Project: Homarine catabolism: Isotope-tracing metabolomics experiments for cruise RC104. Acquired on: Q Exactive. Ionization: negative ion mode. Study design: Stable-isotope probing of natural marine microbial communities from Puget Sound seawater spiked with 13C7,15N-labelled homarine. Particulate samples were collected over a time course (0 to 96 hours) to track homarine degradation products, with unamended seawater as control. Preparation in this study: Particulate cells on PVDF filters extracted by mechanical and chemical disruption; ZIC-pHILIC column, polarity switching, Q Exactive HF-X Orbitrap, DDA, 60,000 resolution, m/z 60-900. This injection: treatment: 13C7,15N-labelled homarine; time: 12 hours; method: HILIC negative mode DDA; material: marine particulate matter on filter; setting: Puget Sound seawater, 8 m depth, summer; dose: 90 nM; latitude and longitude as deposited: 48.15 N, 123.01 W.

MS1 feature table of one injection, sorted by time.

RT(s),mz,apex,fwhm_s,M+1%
823,146.0712,3.3e4,5,-
823,189.0774,3.0e4,25,-
823,190.0725,2.5e4,17,-
823,120.0191,2.3e4,11,-
823,196.0620,2.1e4,5,-
823,108.0383,2.0e4,4,-
823,202.0727,2.0e4,33,-
823,119.0602,1.8e4,33,-
823,166.0613,1.5e4,27,-
823,230.9542,1.5e4,24,-
823,135.0664,1.3e4,19,-
823,319.8851,1.2e4,10,-
823,265.9434,1.2e4,17,-
823,107.0367,1.2e4,23,-
824,61.1150,8.5e4,18,-
824,61.0165,6.4e4,14,-
824,301.9244,1.3e4,19,-
824,348.8805,1.2e4,14,-
824,192.9756,1.2e4,17,-
825,211.2787,4.9e4,5,-
825,100.0391,2.6e4,88,-
825,316.9012,2.1e4,71,-
825,151.0614,1.4e4,10,-
825,116.0340,1.3e4,77,-
825,322.9184,1.1e4,14,-
827,222.9293,3.6e4,92,-
827,257.9472,2.1e4,32,-
828,272.9241,3.8e4,86,-
828,258.9439,2.1e4,90,-
828,212.0256,1.6e4,57,-
828,157.0106,1.3e4,10,-
829,141.9653,2.5e4,60,-
829,146.0349,2.0e4,31,-
829,198.0779,2.0e4,18,-
829,156.9385,1.7e4,50,-
829,235.1209,1.7e4,34,-
829,254.9228,1.4e4,26,-
830,122.0347,7.5e4,27,-
830,131.0351,7.5e4,8,-
830,134.0348,6.9e4,36,-
830,171.0667,5.7e4,17,-
830,149.0458,3.1e4,8,-
830,188.9535,3.0e4,106,-
830,173.0823,2.1e4,27,-
830,216.0883,1.7e4,42,-
830,157.0001,1.7e4,9,-
830,174.0664,1.6e4,16,-
830,117.0194,1.6e4,14,-
830,84.0190,1.4e4,15,-
830,326.8750,1.3e4,22,-
830,92.0321,1.2e4,13,-
832,133.0508,4.2e4,18,-
832,93.0081,3.0e4,6,-
832,119.0238,2.5e4,20,-
832,89.0131,1.9e4,18,-
832,133.0589,1.6e4,14,-
832,114.9850,1.5e4,111,-
833,212.9273,1.5e4,10,-
833,95.9748,1.2e4,37,-
834,133.9435,1.7e4,14,-
834,297.3979,1.5e4,18,-
835,212.2366,4.6e4,7,-
835,212.0173,3.7e4,43,-
835,248.9650,2.3e4,35,-
835,92.9661,1.9e4,48,-
835,212.1227,1.6e4,65,-
835,179.9411,1.1e4,12,-
837,264.9104,1.9e4,55,-
837,274.9445,1.9e4,77,-
837,254.9126,1.9e4,70,-
837,290.9221,1.3e4,33,-
837,254.4244,1.1e4,29,-
838,61.1148,7.9e4,5,-
838,207.9524,4.0e4,103,-
838,173.0460,1.8e4,37,-
838,140.0453,1.8e4,16,-
838,262.4133,1.7e4,27,-
838,125.8990,1.5e4,38,-
838,139.0501,1.4e4,12,-
839,61.0359,4.1e4,8,-
839,61.0016,3.1e4,11,-
839,280.9053,1.2e4,27,-
840,150.0662,5.2e4,9,-
840,68.0128,5.1e4,8,-
840,99.0186,4.6e4,7,-
840,300.9237,2.2e4,69,-
840,152.0454,2.1e4,9,-
840,150.0298,1.8e4,7,-
840,310.8975,1.4e4,24,-
840,319.8849,1.2e4,11,-
840,206.1623,1.2e4,63,-
842,136.0505,8.5e4,34,-
842,263.9115,3.0e4,41,-
842,190.9179,2.5e4,104,-
842,98.0347,1.6e4,30,-
842,166.9514,1.4e4,17,-
842,112.0391,1.4e4,33,-
842,157.0106,1.2e4,12,-
842,69.0081,1.1e4,15,-
843,256.9463,4.5e4,116,-
